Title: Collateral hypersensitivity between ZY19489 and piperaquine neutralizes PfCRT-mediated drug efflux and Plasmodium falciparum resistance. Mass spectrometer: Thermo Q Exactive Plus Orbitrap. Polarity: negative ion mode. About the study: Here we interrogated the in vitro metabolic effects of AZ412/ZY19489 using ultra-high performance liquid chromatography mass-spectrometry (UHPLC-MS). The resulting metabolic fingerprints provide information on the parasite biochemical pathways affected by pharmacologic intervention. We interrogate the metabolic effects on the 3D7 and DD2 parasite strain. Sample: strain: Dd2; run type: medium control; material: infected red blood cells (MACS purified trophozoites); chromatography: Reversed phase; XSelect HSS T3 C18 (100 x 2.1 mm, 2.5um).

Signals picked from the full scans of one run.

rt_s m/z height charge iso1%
1121 456.298 9.0e4 - -
1121 610.408 7.5e4 - -
1121 369.226 7.0e4 - -
1122 266.140 5.5e5 1 15
1122 528.355 3.9e5 1 30
1122 279.149 3.1e5 1 15
1122 525.355 3.1e5 1 29
1122 473.324 1.9e5 1 24
1122 317.201 1.4e5 - -
1122 527.371 1.3e5 - -
1122 278.153 1.2e5 - -
1122 540.366 9.1e4 - -
1122 406.243 8.9e4 - -
1122 487.351 8.6e4 - -
1122 518.313 7.5e4 - -
1123 597.413 6.2e5 1 36
1123 542.382 4.1e5 1 33
1123 349.196 3.4e5 - -
1123 595.397 1.4e5 1 31
1123 541.387 9.5e4 - -
1123 511.376 9.4e4 - -
1123 404.228 6.3e5 1 16
1123 358.224 3.5e5 1 21
1123 361.199 2.4e5 - -
1123 551.334 1.1e5 1 33
1123 495.381 9.9e4 - -
1123 526.387 9.6e4 - -
1123 581.418 8.2e4 - -
1123 537.308 8.1e4 - -
1124 403.231 3.0e5 1 19
1124 606.366 2.6e5 1 37
1124 348.201 1.9e5 - -
1124 534.308 1.5e5 1 35
1124 298.196 1.4e5 - -
1124 428.314 1.3e5 1 25
1124 374.217 1.3e5 - -
1124 432.220 1.2e5 - -
1124 431.223 8.3e4 - -
1124 331.225 7.9e4 - -
1125 267.161 1.5e5 - -
1125 367.297 5.9e5 1 24
1125 298.275 4.4e5 1 19
1125 425.339 3.3e5 1 24
1125 415.355 1.7e5 1 24
1126 352.214 3.3e5 1 22
1126 295.240 1.1e5 - -
1126 294.244 9.0e4 - -
1127 369.240 6.3e5 1 21
1127 321.182 1.2e5 - -
1127 368.172 8.4e4 - -
1128 354.193 3.1e5 1 19
1128 337.287 2.3e5 1 22
1128 409.344 1.3e5 1 26
1128 344.208 1.3e5 - -
1128 266.104 8.0e4 - -
1128 469.366 2.9e5 1 29
1128 332.164 2.8e5 1 18
1128 319.216 1.8e5 1 15
1128 254.213 1.2e5 - -
1128 320.164 1.2e5 - -
1128 402.206 6.9e4 - -
1129 396.218 1.3e5 - -
1129 277.145 9.7e4 - -
1129 395.222 8.7e4 - -
1130 369.313 9.2e4 - -
1130 347.205 7.2e4 - -
1130 339.146 7.0e4 - -
1131 292.133 7.1e4 - -
1131 362.198 5.2e5 1 20
1131 267.208 4.5e5 1 16
1131 347.211 2.2e5 - -
1131 255.172 1.8e5 - -
1131 404.281 1.1e5 - -
1131 349.208 7.4e4 - -
1132 428.350 2.1e5 1 25
1132 346.167 1.3e5 1 27
1132 312.230 9.1e4 - -
1132 302.161 8.5e4 - -
1133 284.151 4.4e5 1 16
1133 294.208 2.8e5 1 18
1133 330.193 2.5e5 1 20
1133 299.198 1.7e5 - -
1133 295.156 1.3e5 - -
1133 327.266 1.7e5 - -
1133 313.222 1.5e5 - -
1133 269.188 1.2e5 - -
1133 296.223 7.2e4 - -
1134 264.161 2.2e5 1 19
1134 278.140 1.7e5 - -
1134 334.167 1.3e5 - -
1134 361.191 8.1e4 - -
1134 338.175 7.9e4 - -
1134 253.145 3.8e5 1 17
1134 335.198 2.2e5 1 17
1134 336.182 1.9e5 - -
1134 352.286 1.1e5 - -
1134 305.188 9.8e4 - -
1134 302.153 9.5e4 - -
1134 337.177 8.9e4 - -
1134 522.356 7.8e4 - -
1134 291.208 7.5e4 - -
1135 331.180 3.9e5 - -
1135 353.050 1.6e5 - -
1135 338.271 1.5e5 - -
1135 334.161 8.6e4 - -
1135 389.259 7.5e4 - -
1135 389.295 7.1e4 - -
1136 291.172 1.7e5 - -
1136 433.357 9.4e4 - -
1136 282.148 5.0e5 1 12
1136 325.214 3.6e5 1 17
1136 325.178 1.4e5 - -
1136 348.159 1.1e5 - -
1136 360.182 1.1e5 - -
1136 354.302 1.0e5 - -
1136 332.201 8.9e4 - -
1137 252.161 4.3e5 1 16
1137 292.177 1.9e5 - -
1137 279.149 1.4e5 - -
1137 329.282 1.2e5 - -
1137 473.324 1.0e5 - -
1137 294.219 7.8e4 - -
1137 536.371 1.1e5 1 42
1138 345.189 4.3e5 - -
1138 487.340 2.1e5 1 28
1138 272.151 1.8e5 - -
1138 523.376 1.5e5 1 27
1138 467.313 1.2e5 - -
1138 484.340 9.9e4 - -
1138 372.203 8.6e4 - -
1138 309.171 7.0e4 - -
1138 329.170 6.8e4 - -
1138 400.327 6.3e5 - -
1138 481.329 2.5e5 - -
1138 311.206 2.2e5 - -
1138 537.355 2.1e5 1 27
1138 322.164 2.0e5 - -
1138 357.277 1.6e5 - -
1138 366.193 1.4e5 - -
1138 277.193 1.3e5 - -
1138 521.360 1.3e5 - -
1138 539.371 1.2e5 - -
1138 371.292 1.1e5 - -
1138 543.366 1.0e5 - -
1138 553.387 9.3e4 - -
1138 416.228 8.7e4 - -
1138 315.186 8.3e4 - -
1138 276.138 8.2e4 - -
1138 344.172 7.8e4 - -
1138 451.319 7.7e4 - -
1138 386.218 7.3e4 - -
1138 595.398 7.0e4 - -
1138 374.178 7.0e4 - -
1138 360.201 6.9e4 - -
1139 300.182 4.5e5 1 18
1139 341.209 4.4e5 1 16
1139 310.167 2.6e5 - -
1139 280.156 2.3e5 - -
1139 342.193 2.3e5 - -
1139 341.986 2.2e5 - -
1139 430.204 1.2e5 - -
1139 593.382 1.2e5 - -
1139 607.398 1.1e5 - -
1139 429.208 9.5e4 - -
1139 519.345 8.3e4 - -
1139 313.250 6.8e4 - -
1140 401.215 3.5e5 1 15
1140 580.470 2.5e5 1 38
1140 350.234 2.4e5 1 24
1140 360.293 1.0e5 - -
1140 257.187 4.5e5 1 14
1140 392.209 2.2e5 - -
1140 333.177 1.4e5 - -
1140 295.161 1.1e5 - -
1140 317.164 1.1e5 - -
1140 388.271 1.0e5 - -
1140 636.497 9.2e4 - -
1140 332.183 6.9e4 - -
1140 404.300 6.7e4 - -
1141 314.154 1.9e5 - -
1141 293.164 3.8e5 - -
1141 420.276 1.7e5 - -
1142 385.308 4.9e5 1 22
1142 301.214 4.5e5 1 17
1142 383.292 1.4e5 - -
1142 441.334 1.2e5 - -
1142 566.455 1.2e5 1 38
1142 388.227 1.1e5 - -
1142 427.355 1.0e5 - -
1142 372.276 1.0e5 - -
1142 352.250 9.8e4 - -
1142 422.292 8.9e4 - -
1142 297.183 7.3e4 - -
1142 370.224 3.8e5 1 23
1142 318.905 2.6e5 - -
1142 316.908 2.0e5 - -
1142 277.169 1.8e5 - -
1142 346.180 1.7e5 - -
1142 320.902 1.4e5 - -
1142 376.177 1.2e5 - -
